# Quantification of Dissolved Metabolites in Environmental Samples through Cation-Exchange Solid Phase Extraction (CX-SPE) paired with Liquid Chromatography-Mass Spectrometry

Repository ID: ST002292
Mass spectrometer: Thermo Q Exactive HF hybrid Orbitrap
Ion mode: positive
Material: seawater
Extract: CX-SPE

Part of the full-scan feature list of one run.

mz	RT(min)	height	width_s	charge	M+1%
284.207	2.03	1.7e5	7	-	-
239.149	2.04	1.8e6	8	1	11
256.175	2.04	6.2e5	8	1	9
167.107	2.04	2.2e5	10	-	-
248.186	2.04	1.8e5	9	-	-
100.076	2.07	2.4e6	7	1	5
117.103	2.07	1.7e6	7	1	5
453.344	2.07	1.7e5	16	1	28
140.107	2.09	1.6e6	8	1	9
172.133	2.09	2.9e5	11	1	11
174.091	2.11	1.7e5	12	-	-
114.092	2.12	7.4e6	6	1	7
126.092	2.12	4.1e5	8	-	-
112.076	2.12	2.3e5	12	-	-
194.064	2.14	4.5e5	9	1	12
240.181	2.14	2.4e5	7	-	-
195.123	2.15	2.1e6	7	1	9
303.112	2.15	5.9e5	6	1	13
212.149	2.15	2.4e5	7	-	-
152.107	2.15	2.4e5	21	-	-
230.970	2.15	1.7e5	6	-	-
138.091	2.17	1.4e6	8	1	10
208.097	2.17	1.6e5	14	-	-
128.107	2.19	1.7e5	15	-	-
180.066	2.20	1.7e5	8	-	-
160.076	2.22	1.2e6	11	1	10
146.060	2.22	3.5e5	7	-	-
158.118	2.23	5.1e5	7	-	-
227.175	2.23	4.5e5	7	1	16
188.071	2.23	1.4e5	8	-	-
166.086	2.25	4.2e6	5	1	9
124.076	2.25	8.4e5	10	1	7
110.060	2.25	7.5e5	6	1	7
180.102	2.25	6.8e5	5	1	10
140.034	2.25	5.6e5	5	-	-
211.144	2.25	3.6e5	4	-	-
125.071	2.25	3.3e5	26	-	-
203.139	2.25	3.1e5	6	-	-
103.087	2.25	2.4e5	7	-	-
239.139	2.25	2.3e5	9	-	-
172.097	2.25	2.2e5	5	-	-
155.107	2.25	1.9e5	5	-	-
98.061	2.25	1.8e5	5	-	-
285.229	2.25	1.5e5	6	-	-
122.024	2.25	1.5e5	5	-	-
152.071	2.26	3.8e6	4	1	7
151.097	2.26	1.7e6	4	-	-
174.055	2.26	1.2e6	4	-	-
168.123	2.26	6.0e5	4	-	-
174.113	2.26	4.5e5	4	-	-
228.123	2.26	4.4e5	4	-	-
421.093	2.26	4.3e5	6	1	29
196.154	2.26	4.2e5	4	-	-
156.102	2.26	3.8e5	9	-	-
199.108	2.26	2.8e5	5	-	-
132.102	2.26	2.8e5	6	-	-
197.129	2.26	2.7e5	5	-	-
154.086	2.26	2.4e5	6	-	-
210.113	2.26	2.4e5	6	-	-
194.081	2.26	2.3e5	4	-	-
186.113	2.26	2.2e5	5	-	-
168.102	2.26	2.1e5	7	-	-
224.128	2.26	2.1e5	5	-	-
196.097	2.26	2.0e5	5	-	-
135.097	2.26	2.0e5	10	-	-
182.081	2.26	1.8e5	5	-	-
89.060	2.26	1.7e5	4	-	-
198.113	2.26	1.6e5	6	-	-
233.150	2.26	1.6e5	4	-	-
182.118	2.26	1.6e5	24	-	-
314.184	2.26	1.5e5	8	-	-
200.128	2.26	1.5e5	13	-	-
181.097	2.26	1.5e5	7	-	-
223.108	2.26	1.5e5	5	-	-
238.108	2.26	1.5e5	5	-	-
124.087	2.28	2.7e6	6	1	6
125.082	2.28	8.6e5	7	-	-
144.102	2.28	6.3e5	7	-	-
138.055	2.28	5.6e5	7	1	11
98.072	2.28	4.9e5	6	-	-
170.118	2.28	3.1e5	8	-	-
87.092	2.28	2.3e5	5	-	-
187.108	2.28	1.5e5	8	-	-
188.128	2.30	1.8e5	8	-	-
253.128	2.30	1.5e5	5	-	-
380.174	2.30	1.4e5	9	-	-
246.181	2.31	1.4e5	5	-	-
95.061	2.33	3.3e6	106	1	6
171.113	2.34	2.0e6	563	1	10
445.165	2.34	6.9e5	31	1	16
250.051	2.34	3.3e5	33	-	-
225.207	2.34	1.8e5	36	-	-
126.103	2.34	1.7e5	36	-	-
60.045	2.39	3.5e5	77	-	-
271.152	2.40	1.5e5	34	-	-
111.056	2.42	2.4e5	25	-	-
128.954	2.42	1.5e5	35	-	-
102.092	2.45	2.5e5	10	-	-
96.045	2.54	8.8e5	11	1	6
172.076	2.58	8.8e5	29	-	-
202.180	2.58	2.8e5	22	-	-
125.082	2.58	2.3e5	4	-	-
93.022	2.58	1.7e5	106	-	-
102.092	2.59	2.4e5	480	-	-
89.071	2.61	2.2e5	22	-	-
60.045	2.69	3.2e5	10	-	-
125.082	2.73	3.0e5	9	-	-
354.099	2.78	4.6e5	197	-	-
144.982	2.89	9.3e5	14	1	6
411.989	2.89	4.5e5	15	1	7
429.016	2.89	3.8e5	19	1	6
162.009	2.89	2.3e5	19	-	-
353.936	2.89	2.0e5	16	-	-
456.027	2.89	1.6e5	14	-	-
245.091	2.89	1.6e5	7	-	-
258.087	2.91	1.4e6	8	1	6
176.034	2.91	2.7e5	7	-	-
185.944	2.91	2.2e5	10	-	-
265.004	2.91	2.0e5	271	-	-
180.989	2.91	1.9e5	8	-	-
296.046	2.94	1.2e6	177	1	5
97.040	2.94	2.9e5	13	-	-
441.271	2.94	2.1e5	376	-	-
341.104	2.94	1.6e5	94	-	-
69.045	3.00	2.5e5	12	-	-
85.077	3.06	6.4e5	4	-	-
130.086	3.06	4.1e5	34	-	-
103.087	3.06	1.7e5	4	-	-
139.050	3.08	1.8e5	44	-	-
75.100	3.13	1.6e5	32	-	-
100.076	3.20	2.7e5	525	-	-
121.040	3.20	2.4e5	42	1	8
124.040	3.27	4.2e5	14	-	-
93.041	3.36	1.6e5	651	-	-
124.040	3.37	4.2e5	16	-	-
150.113	3.52	3.0e5	17	-	-
309.041	3.55	2.6e6	346	-	-
75.056	3.56	3.0e5	206	-	-
120.056	3.58	1.5e5	17	-	-
382.130	3.59	2.7e5	168	-	-
171.084	3.61	2.8e6	19	1	8
170.100	3.61	1.7e5	22	-	-
153.074	3.64	1.8e6	19	1	8
124.040	3.72	4.9e5	13	1	7
176.001	3.73	3.7e5	5	-	-
172.091	3.73	1.9e5	9	-	-
346.118	3.78	1.7e5	6	-	-
75.056	3.86	3.9e5	30	-	-
114.092	3.89	3.1e5	110	1	8
150.113	3.90	3.4e6	6	1	6
111.092	3.90	4.1e5	8	1	5
132.102	3.90	2.4e5	6	-	-
116.071	3.92	4.4e6	19	1	6
98.061	4.00	2.4e5	22	-	-
110.060	4.19	2.8e5	28	-	-
101.071	4.30	1.7e5	56	-	-
115.087	4.36	4.0e5	26	-	-
109.076	4.37	2.4e5	42	1	9
125.082	4.62	3.9e5	141	-	-
75.056	4.67	2.5e5	38	-	-
383.153	4.69	2.6e5	35	1	15
99.056	4.76	2.8e5	19	-	-
88.076	4.80	2.3e5	34	-	-
273.089	4.94	6.5e5	27	1	12
75.056	4.98	2.6e5	20	-	-
136.062	5.06	2.4e5	19	-	-
96.045	5.09	1.0e7	17	1	6
180.109	5.12	5.9e5	18	1	5
117.114	5.14	7.8e5	19	-	-
107.967	5.14	4.0e5	17	-	-
250.988	5.15	2.2e6	349	-	-
319.055	5.15	3.0e5	20	1	9
257.153	5.15	2.9e5	14	1	11
276.196	5.15	2.0e5	323	-	-
530.143	5.17	1.6e5	20	1	20
75.056	5.20	2.4e5	10	-	-
120.081	5.25	1.7e5	14	-	-
166.086	5.25	1.7e5	14	-	-
174.137	5.39	2.1e5	17	1	11
128.131	5.39	1.5e5	17	-	-
368.099	5.48	6.4e5	635	-	-
60.058	5.56	2.3e5	21	-	-
88.076	5.61	2.4e5	87	-	-
136.994	5.65	3.1e5	27	-	-
367.094	5.68	9.9e6	744	-	-
125.082	5.68	3.8e5	60	-	-
143.083	5.71	6.7e5	6	-	-
128.954	5.76	1.5e5	86	-	-
143.083	5.78	1.2e6	4	-	-
91.030	5.78	2.9e5	239	-	-
340.083	5.79	2.0e5	744	-	-
444.380	5.79	1.7e5	371	-	-
383.218	5.90	3.1e5	316	-	-
143.083	5.92	2.2e6	9	-	-
92.037	5.93	2.8e6	705	-	-
400.244	5.93	2.0e5	280	1	27
141.074	6.07	1.1e8	25	-	-
138.055	6.07	2.9e6	25	1	8
140.068	6.07	4.4e5	26	-	-
142.080	6.09	3.0e7	25	1	8
